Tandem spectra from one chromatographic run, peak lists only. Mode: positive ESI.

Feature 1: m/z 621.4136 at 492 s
142.9387: 25
147.0898: 25
156.9858: 23
240.9602: 37
259.9241: 23
294.1785: 23
310.3082: 23
311.2944: 23
387.1802: 24
398.1678: 36
410.1711: 26
579.2988: 26
611.1985: 24
621.4131: 100

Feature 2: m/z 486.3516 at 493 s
129.9875: 65
158.9647: 56
172.1193: 73
184.9730: 72
199.0048: 93
213.1454: 66
215.0821: 79
244.2679: 55
262.1000: 59
262.9718: 55
287.1718: 58
338.4004: 69
374.2291: 100
375.2350: 93

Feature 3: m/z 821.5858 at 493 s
162.1093: 8
162.1397: 9
223.9308: 8
226.9500: 15
352.1461: 8
368.2249: 9
465.2285: 11
694.4892: 8
721.4908: 9
755.3828: 8
787.0795: 8
800.7119: 9
819.8434: 8
821.5938: 100

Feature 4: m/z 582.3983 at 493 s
143.8540: 12
161.1553: 12
184.8860: 12
185.8917: 15
226.9461: 12
250.0880: 11
265.0609: 14
402.3849: 16
404.8800: 14
483.2888: 12
579.3594: 12
579.6682: 12
580.3772: 21
582.4013: 100

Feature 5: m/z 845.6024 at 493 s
133.0896: 19
243.9414: 31
251.0938: 19
279.0849: 31
280.0860: 24
297.1046: 26
336.1270: 19
385.1858: 29
423.9621: 20
449.2358: 24
734.7072: 19
785.5925: 40
786.5804: 21
845.6049: 100

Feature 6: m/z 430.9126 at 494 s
158.9694: 23
214.2190: 23
236.9851: 21
252.8749: 14
265.2035: 18
296.9468: 21
297.2865: 29
311.2986: 100
312.3028: 83
313.3098: 27
316.1344: 24
371.1607: 24
372.9720: 20
429.3215: 51

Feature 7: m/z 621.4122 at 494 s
121.1043: 12
184.8891: 12
214.9624: 12
216.9249: 15
393.1798: 15
449.2991: 12
493.2675: 12
535.3366: 12
550.3909: 13
579.4286: 12
616.3022: 13
619.4039: 15
619.4473: 24
621.4185: 100

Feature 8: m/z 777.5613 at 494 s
158.9633: 8
200.9495: 6
250.9700: 7
284.8392: 6
362.9050: 6
371.2099: 6
409.2127: 5
413.2689: 6
414.2608: 5
425.3730: 7
541.8237: 6
609.8368: 5
759.5074: 7
777.5706: 100

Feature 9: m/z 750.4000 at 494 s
387.2108: 4
413.2676: 4
414.2708: 7
638.2792: 4
653.3153: 5
693.3517: 27
694.3596: 10
695.3477: 15
696.3476: 4
709.3821: 100
710.3824: 40
711.3826: 48
712.3792: 28

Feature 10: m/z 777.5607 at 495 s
132.9840: 6
135.0021: 7
174.9297: 6
231.1236: 9
263.1169: 7
265.9627: 6
269.8749: 6
284.9129: 6
325.1937: 7
329.2381: 7
416.1992: 6
475.3104: 6
775.3139: 6
777.5688: 100

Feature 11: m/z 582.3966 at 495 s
108.0834: 11
115.1154: 12
123.1122: 14
129.9877: 27
171.0607: 11
184.8889: 12
229.1098: 12
296.8987: 12
321.1757: 12
342.3475: 11
385.2325: 13
417.3734: 12
421.2942: 11
582.4048: 100

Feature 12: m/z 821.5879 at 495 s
107.9694: 19
158.1100: 29
158.1601: 26
162.1294: 31
215.9761: 22
226.9677: 21
243.9475: 19
267.8809: 23
362.9252: 21
378.9185: 22
506.7382: 20
554.7978: 20
817.5521: 27
821.5920: 100

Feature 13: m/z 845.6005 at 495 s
182.0126: 60
189.0941: 100
190.0474: 52
194.8932: 51
194.9377: 51
207.1024: 61
226.9510: 70
234.0862: 52
297.1014: 53
337.1000: 54
371.1636: 63
561.3440: 62
673.4652: 59
785.5813: 94

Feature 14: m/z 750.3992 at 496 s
413.2667: 7
414.2708: 6
631.4260: 5
632.4234: 6
654.3145: 6
693.3526: 19
694.3484: 10
695.3440: 7
696.3456: 6
709.3826: 100
710.3861: 47
711.3816: 72
712.3842: 34
748.5803: 7

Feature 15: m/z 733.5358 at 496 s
226.9523: 9
243.9387: 5
269.8651: 5
371.1636: 4
394.2972: 4
400.2556: 5
493.3689: 5
582.3592: 5
638.0275: 5
654.3893: 6
706.4671: 6
731.6296: 5
731.9620: 5
733.5455: 100

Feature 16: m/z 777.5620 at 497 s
123.1167: 58
128.9525: 65
172.0017: 72
176.0001: 61
269.1365: 76
368.7634: 82
439.2769: 65
441.2873: 88
493.3468: 60
510.7335: 61
665.4378: 69
738.4446: 94
774.5572: 100
775.6063: 67

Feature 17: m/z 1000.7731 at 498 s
285.1144: 15
338.3368: 10
439.2065: 20
440.2140: 9
495.2674: 100
496.2691: 39
497.2785: 12
551.3308: 58
552.3364: 50
607.3904: 85
608.3925: 28
663.4540: 83
664.4512: 31
665.4745: 17

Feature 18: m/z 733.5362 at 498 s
156.1391: 19
158.9677: 21
176.0396: 15
182.8943: 16
226.9530: 15
294.9299: 15
337.1601: 20
395.0882: 18
413.9850: 20
416.8651: 17
496.2596: 19
639.1639: 18
685.7675: 16
733.5464: 100

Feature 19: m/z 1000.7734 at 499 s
337.1167: 14
439.2030: 39
495.2715: 100
496.2746: 38
497.2806: 11
551.3325: 48
552.3419: 35
607.3907: 46
608.3933: 29
609.4006: 14
663.4551: 45
664.4567: 27
997.6990: 16
1000.7880: 11

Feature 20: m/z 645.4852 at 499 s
304.9853: 8
312.3300: 7
313.3102: 7
504.1936: 7
518.5364: 8
582.5909: 8
629.6808: 7
642.4351: 11
642.5462: 10
642.9316: 9
643.4033: 7
643.4952: 7
643.6313: 8
645.4932: 100

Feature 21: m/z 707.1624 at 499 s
182.8921: 15
226.0469: 19
254.0477: 15
312.1241: 15
439.2084: 20
495.2684: 21
496.2777: 15
551.3223: 30
607.2159: 15
607.4035: 17
675.7625: 18
705.1307: 17
705.4921: 42
707.1700: 100

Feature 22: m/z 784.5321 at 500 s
106.0631: 9
107.0767: 20
122.0977: 100
122.1341: 9
123.1015: 31
226.9532: 23
254.9081: 8
414.1439: 7
440.2101: 7
495.2709: 13
551.3245: 9
552.3386: 8
608.3936: 8
685.4537: 11

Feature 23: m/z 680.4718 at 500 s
383.1408: 33
439.2054: 61
440.2040: 24
495.2693: 100
496.2679: 41
551.3322: 71
552.3307: 25
553.3323: 16
607.3959: 49
608.3953: 32
609.4087: 24
663.4614: 25
677.4631: 19
680.4699: 15

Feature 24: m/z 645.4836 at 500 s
145.1055: 44
161.1329: 47
184.8867: 50
216.9194: 45
240.9648: 72
242.9513: 44
243.9450: 44
283.2665: 47
305.1627: 49
312.3275: 100
437.1822: 46
545.3699: 50
642.9314: 86
643.4258: 45

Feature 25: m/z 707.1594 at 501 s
177.1059: 36
293.1663: 33
368.2790: 35
424.9019: 35
439.2006: 100
495.2736: 60
551.3270: 57
607.3923: 47
607.4305: 35
608.4050: 45
663.4672: 43
703.5082: 46
705.5249: 73
705.6137: 46

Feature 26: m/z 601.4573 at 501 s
116.1151: 9
221.1167: 8
269.1273: 7
283.8195: 5
285.8147: 6
322.1688: 5
366.2346: 8
462.8713: 5
569.3318: 6
598.3810: 7
598.7369: 8
598.9092: 17
599.4109: 8
601.4653: 100

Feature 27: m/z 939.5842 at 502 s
219.1793: 8
220.1787: 4
226.9570: 8
282.1526: 4
289.1713: 4
330.1542: 3
371.1627: 4
447.9324: 4
613.3301: 4
632.4150: 4
661.4055: 5
685.4341: 5
918.9716: 4
939.5930: 100

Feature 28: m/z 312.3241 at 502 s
102.0918: 6
105.9049: 4
114.0478: 4
116.1146: 11
130.1235: 6
135.0574: 6
139.0839: 6
211.1216: 5
216.9333: 5
227.1105: 5
268.0694: 7
299.2727: 5
302.6772: 4
312.3282: 100

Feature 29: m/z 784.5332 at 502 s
122.0980: 100
123.0976: 14
124.0896: 17
226.9582: 6
358.1653: 4
495.2684: 8
496.0774: 4
496.2749: 4
551.3331: 9
607.3972: 7
686.4554: 4
781.5054: 4

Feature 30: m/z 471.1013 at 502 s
116.0543: 100
117.9836: 15
128.1445: 12
172.1164: 86
173.1178: 21
175.1190: 14
182.0473: 13
204.0893: 11
215.2364: 13
218.0692: 11
393.1316: 12
424.1293: 13
428.7489: 12
469.3883: 36

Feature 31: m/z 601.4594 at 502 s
112.1345: 10
158.9618: 10
175.1585: 12
225.1084: 11
243.9427: 10
265.8484: 13
282.2714: 12
356.0629: 11
505.3495: 10
537.4489: 13
552.3466: 12
588.7541: 11
598.3993: 11
601.4662: 100

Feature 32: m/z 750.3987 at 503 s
487.1899: 4
653.3160: 7
685.4385: 9
686.4354: 4
693.3494: 28
694.3511: 11
695.3453: 13
696.3604: 4
709.3789: 100
710.3846: 53
711.3780: 52
712.3812: 20

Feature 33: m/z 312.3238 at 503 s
116.0715: 11
116.1058: 9
121.0995: 15
158.1871: 8
175.0686: 14
186.0565: 10
298.1266: 10
299.1206: 6
310.1985: 9
312.3257: 100

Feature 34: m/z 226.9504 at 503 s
106.0686: 45
143.0573: 50
153.0577: 38
158.0920: 57
169.0694: 43
170.0827: 100
183.0903: 38
184.0935: 51
185.0968: 40
186.1163: 43
196.1077: 52
198.1261: 45
209.1200: 38
210.1101: 48

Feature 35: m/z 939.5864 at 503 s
158.9654: 34
223.0879: 20
226.9506: 28
243.9476: 35
256.9636: 20
265.9615: 21
493.1241: 21
661.3838: 22
685.4328: 36
713.3583: 21
768.5208: 30
818.1997: 24
831.5708: 25
939.5858: 100

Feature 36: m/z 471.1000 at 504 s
116.0513: 64
117.0599: 22
129.9847: 20
135.0040: 31
144.0158: 25
158.9665: 21
172.1140: 90
173.0992: 31
173.1282: 19
174.1009: 27
184.8952: 26
257.1231: 19
265.9647: 22
469.3871: 100

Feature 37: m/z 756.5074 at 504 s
226.9512: 8
387.2076: 6
424.2719: 5
535.3323: 6
656.3052: 11
685.4327: 22
686.4352: 25
687.4320: 8
695.3532: 9
696.3527: 22
697.3436: 9
711.3746: 25
712.3835: 100
713.3879: 27

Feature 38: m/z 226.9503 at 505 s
153.8613: 59
155.0610: 58
170.0748: 57
182.0924: 38
183.0901: 50
184.1041: 43
185.1155: 34
186.1052: 54
197.1131: 43
198.1239: 48
210.0783: 31
210.1144: 100
212.1257: 32
213.1589: 52

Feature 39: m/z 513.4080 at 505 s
158.9639: 9
184.8908: 9
226.9467: 10
241.0331: 9
293.2290: 8
316.1576: 10
336.7933: 10
361.2331: 9
483.0020: 11
490.4621: 8
508.4040: 9
510.8482: 12
511.3451: 16
513.4124: 100

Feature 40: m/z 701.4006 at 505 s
158.9665: 100
226.9525: 84
243.9398: 52
253.1047: 59
301.2134: 52
311.3034: 62
311.3279: 53
312.2768: 63
417.8108: 54
609.1655: 64
618.4454: 53
698.5460: 60
698.8143: 53
699.5142: 77

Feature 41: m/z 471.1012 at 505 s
101.8800: 15
116.0530: 58
126.9281: 12
143.8748: 13
172.1167: 100
173.1200: 15
179.9715: 13
184.8908: 17
197.9803: 12
286.0483: 16
288.9099: 14
394.2362: 13
466.0207: 14
469.3872: 95

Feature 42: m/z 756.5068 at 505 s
387.2072: 9
417.8556: 8
423.1981: 8
424.2890: 7
685.4287: 43
686.4359: 40
695.3466: 21
696.3538: 23
697.3531: 10
711.3811: 52
712.3822: 100
713.3827: 22
714.3840: 11
715.3884: 8

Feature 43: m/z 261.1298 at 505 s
187.1194: 39
200.1171: 40
203.0900: 29
206.0962: 30
217.9951: 31
232.1070: 36
246.1194: 29
259.0989: 27
261.1271: 100

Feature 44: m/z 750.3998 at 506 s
631.4233: 4
653.3210: 9
655.3181: 4
685.4362: 9
693.3468: 24
694.3501: 8
695.3502: 15
696.3473: 5
709.3803: 100
710.3815: 51
711.3797: 58
712.3824: 25

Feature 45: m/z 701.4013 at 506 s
158.9640: 30
226.9557: 75
254.8749: 27
292.9294: 28
294.8914: 34
387.1319: 27
427.8995: 37
429.2921: 28
431.9561: 33
501.0758: 32
592.3997: 27
685.4437: 37
698.9570: 27
701.4068: 100

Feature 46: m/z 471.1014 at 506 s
95.0517: 11
116.0541: 34
118.0482: 10
172.1169: 41
173.1156: 10
215.7998: 9
229.1392: 10
261.2758: 14
286.0182: 10
315.0901: 11
418.6863: 10
468.8740: 9
469.3180: 12
469.3857: 100

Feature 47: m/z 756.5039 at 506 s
95.0808: 15
335.0784: 10
387.2110: 17
632.4161: 8
685.4314: 56
686.4393: 39
687.4425: 11
695.3535: 11
696.3447: 24
697.3535: 10
711.3790: 33
712.3809: 100
713.3847: 35
714.3867: 16

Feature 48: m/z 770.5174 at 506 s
108.0814: 100
109.0800: 20
110.0716: 7
147.1172: 7
158.9694: 7
226.9539: 12
305.1504: 7
306.1700: 9
363.1676: 7
371.1594: 7
436.7968: 8
451.8913: 7
685.4329: 10
701.4164: 7

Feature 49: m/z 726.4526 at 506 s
685.4363: 100
686.4387: 45
687.4398: 10

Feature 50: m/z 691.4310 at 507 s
158.9649: 15
161.0915: 14
187.0750: 20
205.0850: 21
226.9539: 12
233.0841: 22
251.0931: 25
252.0972: 17
632.4324: 12
687.4400: 77
688.4442: 100
689.4449: 13
689.5013: 19
691.4348: 40

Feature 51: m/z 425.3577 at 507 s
123.9439: 27
170.9955: 26
184.8888: 19
224.0199: 29
239.1498: 19
254.2818: 23
273.0621: 18
314.1907: 25
333.1447: 22
353.6711: 23
386.2016: 22
423.1956: 18
423.2448: 20
425.3592: 100

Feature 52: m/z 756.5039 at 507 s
437.8595: 7
640.2958: 6
656.3275: 9
685.4385: 32
686.4431: 21
687.4536: 10
695.3532: 11
696.3516: 17
697.3557: 10
698.3891: 6
711.3819: 33
712.3832: 100
713.3868: 43
714.3945: 7

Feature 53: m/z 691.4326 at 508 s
177.0935: 19
187.0780: 14
205.0851: 22
223.0916: 14
233.0842: 23
251.0948: 18
551.3276: 14
631.4016: 24
632.4199: 14
687.4487: 47
688.4476: 100
689.4438: 24
689.5159: 28
691.4421: 48

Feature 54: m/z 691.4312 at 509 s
184.8918: 17
187.0771: 20
233.0797: 24
251.0922: 33
269.1099: 21
308.1415: 14
495.2720: 14
519.2968: 14
628.4726: 13
631.4252: 22
687.4411: 79
688.4431: 100
689.4591: 32
689.5164: 27

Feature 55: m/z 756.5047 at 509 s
253.0890: 7
318.0483: 9
331.1589: 7
424.2778: 8
656.3192: 9
685.4396: 39
686.4407: 24
687.4362: 12
696.3519: 24
697.3644: 9
711.3825: 42
712.3817: 100
713.3857: 35
714.3874: 12

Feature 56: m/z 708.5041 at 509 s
96.9240: 31
344.1177: 31
383.1398: 42
439.1925: 61
439.2811: 34
440.2052: 41
495.2698: 100
496.2711: 30
551.3323: 80
607.3962: 45
609.4045: 32
664.4653: 34
687.4883: 64
705.4946: 60

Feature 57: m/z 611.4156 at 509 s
129.9989: 51
199.0554: 52
255.2225: 100
255.2459: 47
266.9925: 45
282.9747: 47
283.2895: 44
351.1310: 44
362.8786: 58
420.0087: 45
525.3609: 49
564.3602: 49
591.5646: 59
609.3500: 70

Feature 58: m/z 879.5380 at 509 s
158.9647: 7
200.9581: 4
213.1418: 10
215.1214: 6
217.1062: 100
217.1709: 9
218.1098: 20
219.1136: 5
226.9510: 6
471.0908: 5
608.3978: 5
685.4347: 6

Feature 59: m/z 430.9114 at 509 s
158.9647: 22
171.0608: 22
229.0106: 20
277.9683: 21
278.3301: 32
280.2527: 13
295.7957: 28
306.2618: 28
311.2941: 100
313.2993: 16
315.1232: 16
371.1678: 25
428.3379: 24
429.3282: 75

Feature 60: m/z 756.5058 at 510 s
632.4424: 6
633.4406: 7
647.4756: 8
685.4324: 22
686.4395: 27
687.4420: 13
688.4768: 7
695.3499: 9
696.3546: 30
697.3653: 10
711.3801: 34
712.3820: 100
713.3895: 35
714.3906: 9

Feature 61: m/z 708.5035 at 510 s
158.9638: 18
383.1415: 24
384.1490: 27
439.2159: 20
440.2031: 32
495.2668: 100
496.2754: 23
551.3298: 33
552.3301: 21
607.3908: 27
663.4698: 25
665.4503: 27
672.9389: 18
687.4794: 19

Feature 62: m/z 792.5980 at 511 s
130.1594: 100
132.0331: 12
134.0963: 16
226.9546: 16
251.1401: 12
439.2024: 13
607.3910: 19
685.4302: 35
686.4255: 26
687.4343: 12
709.3771: 24
711.3678: 17
753.3785: 13
789.5598: 17

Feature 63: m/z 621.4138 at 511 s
102.0934: 16
107.9735: 13
142.9339: 16
284.2916: 15
375.2082: 15
385.1737: 16
409.1519: 14
429.0090: 13
489.4420: 14
588.4601: 15
618.2400: 15
619.3922: 20
619.4286: 21
621.4211: 100

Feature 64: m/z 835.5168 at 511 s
158.9679: 8
172.1126: 34
173.0804: 100
174.1119: 8
175.0850: 12
175.1228: 39
176.1453: 16
226.9534: 23
394.9098: 8
424.9704: 8
685.4298: 10
720.4952: 8
831.5928: 18
832.5973: 9

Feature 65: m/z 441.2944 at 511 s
163.1546: 45
184.8913: 32
213.2495: 24
225.8913: 49
279.0437: 41
293.1412: 32
342.0155: 36
352.6818: 100
371.1515: 39
377.2383: 33
384.2558: 41
403.2148: 53
406.2939: 41
439.2635: 34

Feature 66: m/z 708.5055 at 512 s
129.9895: 72
184.8994: 50
439.2003: 100
482.2556: 46
495.2666: 89
496.2693: 52
551.3358: 79
552.3173: 54
608.3766: 65
663.4599: 84
688.4857: 59
705.4797: 52
706.4795: 54
708.4993: 53

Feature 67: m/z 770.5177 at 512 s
108.0820: 100
109.0805: 8
109.1284: 9
111.0915: 9
158.9637: 15
226.9527: 42
248.1429: 8
301.1995: 8
332.1860: 8
362.9391: 9
420.7910: 8
421.2585: 15
439.2218: 8
685.4278: 12

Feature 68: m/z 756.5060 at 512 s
95.0670: 8
317.0558: 6
335.0589: 8
388.2095: 7
685.4362: 41
686.4391: 17
687.4431: 10
695.3434: 11
696.3525: 24
697.3517: 14
711.3768: 39
712.3809: 100
713.3875: 34
714.3868: 11

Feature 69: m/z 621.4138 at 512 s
135.0074: 13
226.9365: 11
305.1787: 11
310.3322: 20
312.2987: 11
334.0786: 13
339.0809: 13
480.2995: 12
487.3301: 16
578.3306: 12
618.4470: 12
619.4364: 22
619.5074: 12
621.4210: 100

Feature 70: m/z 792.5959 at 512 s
95.8900: 33
127.0697: 34
129.1015: 55
130.1597: 100
139.0768: 32
252.8775: 38
269.1164: 32
460.2781: 32
461.8336: 33
495.2764: 42
685.4392: 62
709.3845: 52
711.3868: 55
754.3803: 38

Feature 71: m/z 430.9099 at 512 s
95.0887: 38
158.9638: 25
159.9696: 24
163.0732: 28
202.8835: 30
222.1143: 39
227.0325: 27
259.2054: 30
261.1026: 40
311.2953: 61
312.2933: 25
327.0693: 31
389.2069: 28
429.3217: 100

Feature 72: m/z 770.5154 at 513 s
107.0508: 14
108.0814: 100
108.1181: 14
109.0774: 64
136.1210: 13
158.9685: 15
168.9298: 16
225.0723: 13
226.9537: 21
243.9355: 16
440.2231: 13
474.0559: 14
495.2596: 20
724.8121: 16

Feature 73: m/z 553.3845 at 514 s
216.9213: 19
265.9487: 12
295.2541: 11
298.3571: 12
299.3500: 11
385.2002: 12
412.2203: 12
461.5382: 11
475.4740: 16
539.9565: 10
550.6285: 38
551.6385: 42
551.8796: 10
553.3909: 100

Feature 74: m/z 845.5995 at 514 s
127.8651: 30
129.9848: 37
164.0786: 31
185.1109: 47
215.0755: 29
279.0818: 39
337.8577: 30
439.1464: 46
509.2399: 32
521.3205: 34
664.3173: 38
673.4712: 37
844.0735: 45
845.6071: 100

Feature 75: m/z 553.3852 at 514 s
147.9996: 14
186.0921: 16
193.0328: 16
207.1037: 16
270.2766: 15
291.8884: 18
298.3445: 25
311.2935: 13
365.2395: 13
490.5689: 13
550.6205: 38
551.3605: 66
551.6306: 55
553.3906: 100

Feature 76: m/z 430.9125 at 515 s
129.9940: 32
190.8380: 35
198.9621: 33
223.1298: 27
226.9544: 38
267.0502: 26
271.1542: 27
311.2972: 100
312.2945: 40
349.9673: 27
370.1091: 34
419.3224: 31
428.2377: 34
429.3146: 59

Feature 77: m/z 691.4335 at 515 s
103.0366: 19
105.0708: 23
197.9695: 24
226.9491: 30
233.0811: 20
251.0880: 45
263.1292: 21
293.1922: 22
325.1678: 27
371.1666: 20
489.3178: 21
687.4335: 60
688.4535: 100
689.5092: 72

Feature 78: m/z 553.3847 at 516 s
123.1254: 27
166.0299: 30
226.9577: 32
245.1082: 30
298.3543: 59
311.2834: 29
316.9378: 29
365.2362: 34
483.2837: 28
490.3581: 39
550.6277: 100
551.3720: 65
551.4201: 30
551.6368: 52

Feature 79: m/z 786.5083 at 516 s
107.0731: 23
122.0967: 100
124.0874: 35
158.9620: 15
226.9531: 31
254.1526: 15
282.1451: 19
318.1765: 35
328.1526: 16
346.1613: 25
551.3258: 16
554.3580: 16
614.3832: 16
786.5124: 77

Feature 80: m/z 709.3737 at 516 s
158.9730: 51
199.1028: 52
200.9568: 54
226.9526: 100
283.2670: 59
317.1363: 56
346.9399: 53
357.1418: 70
439.2056: 78
551.3278: 62
661.4776: 51
706.5026: 66
707.4547: 96
707.5251: 66

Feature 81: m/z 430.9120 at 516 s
109.1015: 25
172.1060: 31
226.0471: 23
252.8777: 25
274.1353: 21
306.7596: 17
309.2781: 25
311.2963: 100
311.8525: 17
312.0635: 15
312.2991: 27
374.1871: 24
375.2736: 19
429.3227: 88

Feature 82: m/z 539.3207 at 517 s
253.0707: 6
299.3003: 6
371.1606: 7
441.2170: 26
442.2222: 9
483.2692: 7
497.2787: 100
498.2859: 35
499.2844: 12
521.3849: 6
522.6854: 6
537.3321: 16
537.3901: 10
537.6059: 7

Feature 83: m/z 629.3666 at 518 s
97.0630: 29
226.9528: 32
239.0850: 23
261.7302: 29
265.9685: 22
373.1520: 23
394.1465: 22
394.3165: 25
397.2941: 23
505.8912: 25
549.9977: 26
599.3972: 24
627.4147: 23
629.3733: 100

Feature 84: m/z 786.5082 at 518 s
122.0986: 100
123.1006: 36
124.0917: 25
226.9578: 22
300.1567: 32
301.1625: 26
318.1635: 17
346.1678: 43
378.8289: 18
495.2593: 23
555.3340: 17
614.3818: 18
727.4983: 29
786.5182: 90

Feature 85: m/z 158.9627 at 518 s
115.0597: 45
129.0677: 30
131.9553: 30
145.0758: 47
146.0887: 100

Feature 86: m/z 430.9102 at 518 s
107.9631: 21
158.9641: 100
176.0527: 19
182.8942: 16
220.7727: 23
228.9499: 19
266.1114: 18
287.2792: 19
309.2675: 17
310.2798: 17
311.2965: 62
312.3010: 22
335.2257: 15
429.3222: 37

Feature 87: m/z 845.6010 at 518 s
145.1025: 29
158.9611: 38
159.9773: 27
233.0785: 28
265.9737: 31
279.0852: 27
280.0858: 74
295.1587: 27
317.1786: 31
498.8786: 27
600.3819: 27
673.4620: 54
828.4180: 31
845.6056: 100

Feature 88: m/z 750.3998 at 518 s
653.3176: 4
693.3495: 25
694.3517: 10
695.3500: 10
696.3543: 5
709.3812: 100
710.3842: 43
711.3796: 56
712.3837: 24

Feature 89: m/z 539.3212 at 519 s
127.0338: 15
182.0901: 15
185.8939: 17
209.7644: 17
265.9617: 17
326.9689: 15
364.8022: 16
441.2219: 46
442.2071: 23
442.3639: 16
497.2784: 100
498.2860: 28
515.2955: 20
537.3969: 28

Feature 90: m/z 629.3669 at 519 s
115.1108: 13
158.9642: 13
202.9912: 13
208.8804: 14
253.0134: 13
296.3255: 13
305.1682: 13
435.1724: 13
586.5583: 12
592.5167: 15
594.3978: 12
619.2982: 13
626.4024: 15
629.3701: 100

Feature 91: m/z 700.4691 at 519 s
226.9554: 36
256.1371: 25
284.1250: 21
311.2948: 20
320.1496: 52
321.1573: 15
416.2053: 18
472.2733: 20
528.3293: 18
529.3416: 27
588.3483: 21
589.3426: 19
597.7896: 16
700.4773: 100

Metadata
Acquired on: maXis
Run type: standard
Material: natural product library compound MLS001160036
Method: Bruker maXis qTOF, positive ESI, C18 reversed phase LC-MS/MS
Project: NIH Natural Products Library
